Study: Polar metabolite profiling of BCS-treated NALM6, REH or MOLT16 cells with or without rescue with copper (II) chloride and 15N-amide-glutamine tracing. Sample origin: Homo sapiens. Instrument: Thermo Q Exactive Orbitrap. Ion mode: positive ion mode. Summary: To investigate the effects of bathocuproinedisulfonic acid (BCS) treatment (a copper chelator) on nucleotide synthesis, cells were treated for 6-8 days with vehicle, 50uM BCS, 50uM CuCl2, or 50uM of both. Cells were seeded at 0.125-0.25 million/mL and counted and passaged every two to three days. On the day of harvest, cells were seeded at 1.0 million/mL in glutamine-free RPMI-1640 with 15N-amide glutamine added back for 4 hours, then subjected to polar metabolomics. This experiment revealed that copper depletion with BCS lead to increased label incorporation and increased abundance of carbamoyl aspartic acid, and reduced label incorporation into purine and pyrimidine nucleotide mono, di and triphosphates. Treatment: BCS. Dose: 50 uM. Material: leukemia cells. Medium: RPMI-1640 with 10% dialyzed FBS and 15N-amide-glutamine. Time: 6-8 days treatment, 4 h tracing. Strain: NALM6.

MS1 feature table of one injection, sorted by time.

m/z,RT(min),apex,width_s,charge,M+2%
142.123,14.60,7.6e4,492,-,-
259.074,14.60,6.8e4,21,-,-
219.082,14.62,6.0e5,20,1,-
122.097,14.62,3.9e5,280,-,-
175.106,14.62,1.6e5,18,-,-
179.090,14.62,1.5e5,23,-,-
229.090,14.62,1.5e5,21,-,-
175.090,14.62,1.1e5,257,-,-
175.134,14.62,7.6e4,20,-,-
393.193,14.62,7.2e4,11,-,-
175.095,14.62,6.4e4,15,-,-
175.112,14.65,6.1e5,15,-,-
185.136,14.65,1.4e5,29,-,-
371.210,14.65,1.2e5,14,-,-
235.056,14.65,1.1e5,20,-,-
186.134,14.65,9.0e4,24,-,-
185.119,14.67,1.6e5,26,-,-
143.154,14.67,1.1e5,489,-,-
187.132,14.67,9.2e4,23,-,-
280.161,14.67,7.0e4,20,-,-
381.219,14.67,5.5e4,11,-,-
213.075,14.70,1.1e5,23,-,-
237.080,14.70,9.7e4,24,-,-
122.084,14.70,6.6e4,24,-,-
428.035,14.70,6.6e4,15,-,-
256.175,14.70,6.4e4,409,-,-
175.109,14.72,2.1e5,24,-,-
138.105,14.72,1.8e5,26,-,-
175.131,14.72,1.7e5,17,-,-
75.076,14.72,1.1e5,15,-,-
91.054,14.72,5.9e4,414,-,-
175.129,14.75,3.5e5,21,-,-
185.120,14.75,1.2e5,21,-,-
218.186,14.75,1.2e5,117,-,-
621.565,14.75,1.1e5,17,-,-
175.180,14.75,1.0e5,26,-,-
247.088,14.75,5.9e4,41,-,-
155.107,14.77,7.4e4,442,-,-
124.041,14.80,1.0e5,27,-,-
159.149,14.82,6.4e4,35,-,-
277.199,14.82,6.0e4,216,-,-
521.064,14.90,2.0e5,18,1,-
543.047,14.90,6.7e4,17,1,-
124.041,15.03,8.7e4,83,-,-
142.948,15.21,1.0e5,320,-,-
403.042,15.46,7.8e4,19,-,-
230.027,15.72,7.6e4,171,-,-
475.969,15.82,5.9e4,22,1,-
456.937,15.85,3.6e5,20,1,8
434.955,15.85,1.3e5,20,-,-
478.919,15.85,8.4e4,20,-,-
497.952,15.85,6.3e4,20,-,-
429.999,15.87,1.9e5,20,1,-
450.929,15.87,6.1e4,20,-,-
116.046,16.05,6.1e4,45,-,-
207.098,16.21,7.4e4,39,-,-
710.359,16.29,5.7e4,39,-,-
246.000,16.31,6.2e4,182,-,-
230.175,16.39,6.3e4,418,-,-
220.925,16.39,5.6e4,230,-,-
798.994,16.41,1.2e5,29,-,-
135.102,16.41,6.7e4,427,-,-
396.914,16.47,1.1e5,257,-,-
322.909,16.49,1.2e5,234,-,-
172.133,16.67,2.3e5,524,-,-
139.018,16.70,1.4e5,462,-,-
289.247,16.85,1.2e5,110,1,-
315.173,16.98,1.1e5,360,-,-
304.898,17.01,1.0e5,239,-,-
436.340,17.06,5.5e4,168,-,-
177.087,17.26,5.5e4,36,-,-
124.041,17.37,8.3e4,108,-,-
278.902,17.39,8.3e4,221,-,-
145.061,17.42,5.8e4,34,-,-
274.993,17.44,1.2e5,196,-,-
346.980,17.52,7.1e4,158,-,-
378.899,17.60,1.1e5,207,-,-
311.944,17.68,9.7e4,202,-,-
375.936,17.70,1.9e5,213,-,-
197.017,17.70,1.5e5,202,-,-
400.886,17.75,1.0e5,242,-,-
302.242,17.75,5.8e4,77,-,-
180.045,17.78,7.2e4,347,-,-
257.967,17.81,6.2e4,164,-,-
280.982,17.83,9.1e4,234,-,-
334.960,17.83,6.4e4,188,-,-
122.006,17.86,1.3e5,228,-,-
351.936,17.91,2.3e5,164,-,-
233.967,17.91,7.5e4,151,-,-
256.983,17.93,1.1e5,207,-,-
198.001,17.96,1.0e5,195,-,-
124.041,17.99,7.9e4,59,-,-
141.051,18.09,8.8e4,234,-,-
440.942,18.17,1.1e5,39,-,-
135.077,18.17,6.2e4,28,-,-
452.880,18.22,1.5e5,158,-,-
140.959,18.22,7.5e4,231,-,-
274.943,18.22,6.8e4,127,-,-
218.936,18.22,6.3e4,230,-,-
244.932,18.27,1.0e5,242,-,-
182.078,18.27,6.7e4,247,-,-
315.969,18.27,6.1e4,113,-,-
161.050,18.29,1.3e5,168,-,-
221.017,18.29,9.8e4,239,-,-
375.902,18.35,6.3e4,100,-,-
393.945,18.35,6.1e4,144,-,-
273.959,18.45,1.0e5,147,-,-
374.902,18.48,4.0e5,122,-,-
344.890,18.48,6.5e4,141,-,-
297.959,18.53,1.8e5,170,-,-
378.873,18.53,8.7e4,34,-,-
418.892,18.53,7.4e4,125,-,-
219.983,18.53,6.2e4,91,-,-
143.040,18.55,3.4e5,251,-,-
120.972,18.55,1.2e5,114,-,-
438.840,18.55,1.1e5,73,-,-
360.863,18.55,5.9e4,49,-,-
119.040,18.58,9.4e4,141,-,-
296.924,18.60,2.3e5,54,-,-
164.930,18.60,1.2e5,113,-,-
202.922,18.60,1.1e5,39,-,-
422.865,18.60,1.0e5,37,-,-
266.914,18.60,8.9e4,59,-,-
188.942,18.60,5.7e4,39,-,-
184.920,18.60,5.6e4,49,-,-
186.944,18.63,4.1e5,43,-,-
226.936,18.63,3.0e5,15,-,-
202.934,18.63,1.0e5,22,-,-
362.897,18.63,9.6e4,20,-,-
400.855,18.63,6.2e4,17,-,-
292.907,18.66,2.7e5,11,1,13
290.883,18.66,1.7e5,11,-,-
218.949,18.66,1.2e5,22,-,-
308.884,18.66,7.6e4,12,-,-
570.808,18.68,1.2e5,9,-,-
396.846,18.68,7.8e4,14,-,-
374.856,18.68,6.9e4,8,-,-
530.815,18.68,6.9e4,6,-,-
462.819,18.68,6.5e4,9,-,-
546.794,18.68,5.8e4,8,-,-
332.899,18.68,5.8e4,8,-,-
266.896,18.68,5.6e4,9,-,-
676.767,18.71,1.1e5,8,-,-
139.123,18.76,2.4e5,517,-,-
199.144,18.76,1.1e5,514,-,-
163.112,18.78,1.7e5,488,-,-
331.207,18.78,8.2e4,6,-,-
75.055,18.78,8.1e4,154,-,-
261.129,18.78,7.1e4,7,-,-
202.180,18.78,7.0e4,449,-,-
215.223,18.78,5.8e4,21,-,-
133.101,18.78,5.7e4,207,-,-
131.086,18.81,5.5e5,605,-,-
162.929,18.81,7.2e4,7,-,-
647.778,18.81,6.6e4,7,-,-
170.097,18.85,2.4e5,549,-,-
213.160,18.85,1.9e5,545,-,-
268.893,18.85,1.3e5,6,-,-
72.081,18.88,2.5e5,19,-,-
89.107,18.88,2.3e5,66,-,-
115.123,18.88,1.8e5,215,-,-
226.905,18.88,1.7e5,10,-,-
200.184,18.88,1.1e5,542,-,-
128.943,18.90,4.2e5,35,-,-
159.169,18.90,3.3e5,59,-,-
73.195,18.90,1.6e5,33,-,-
119.086,18.93,5.5e5,412,-,-
84.963,18.93,4.8e5,9,-,-
111.092,18.93,4.1e5,478,-,-
302.904,18.93,2.2e5,13,-,-
75.200,18.93,1.8e5,23,-,-
128.993,18.95,5.6e5,10,-,-
697.316,18.95,4.6e5,25,-,-
941.713,18.95,2.9e5,12,-,-
646.309,18.95,1.9e5,10,-,-
484.895,18.95,1.8e5,13,-,-
88.978,18.95,1.7e5,10,-,-
72.757,18.95,1.3e5,13,-,-
719.299,18.98,4.1e5,17,-,-
929.256,18.98,3.7e5,19,2,-
418.960,18.98,3.7e5,29,-,-
908.778,18.98,3.6e5,12,-,-
865.279,18.98,2.8e5,33,-,-
209.972,18.98,2.6e5,33,-,-
621.851,18.98,2.6e5,10,-,-
358.879,18.98,2.3e5,38,-,-
356.912,18.98,2.1e5,32,-,-
320.902,19.00,6.2e5,26,-,-
824.763,19.00,5.4e5,26,-,-
292.875,19.00,5.4e5,33,-,-
426.867,19.00,5.0e5,17,-,-
100.112,19.00,4.7e5,19,-,-
845.771,19.00,4.5e5,12,-,-
104.008,19.00,3.9e5,30,-,-
234.933,19.00,3.9e5,6,-,-
398.839,19.00,2.8e5,29,-,-
663.845,19.00,2.7e5,13,-,-
147.168,19.00,2.5e5,7,-,-
294.872,19.00,1.9e5,19,-,-
128.963,19.02,5.8e5,30,-,-
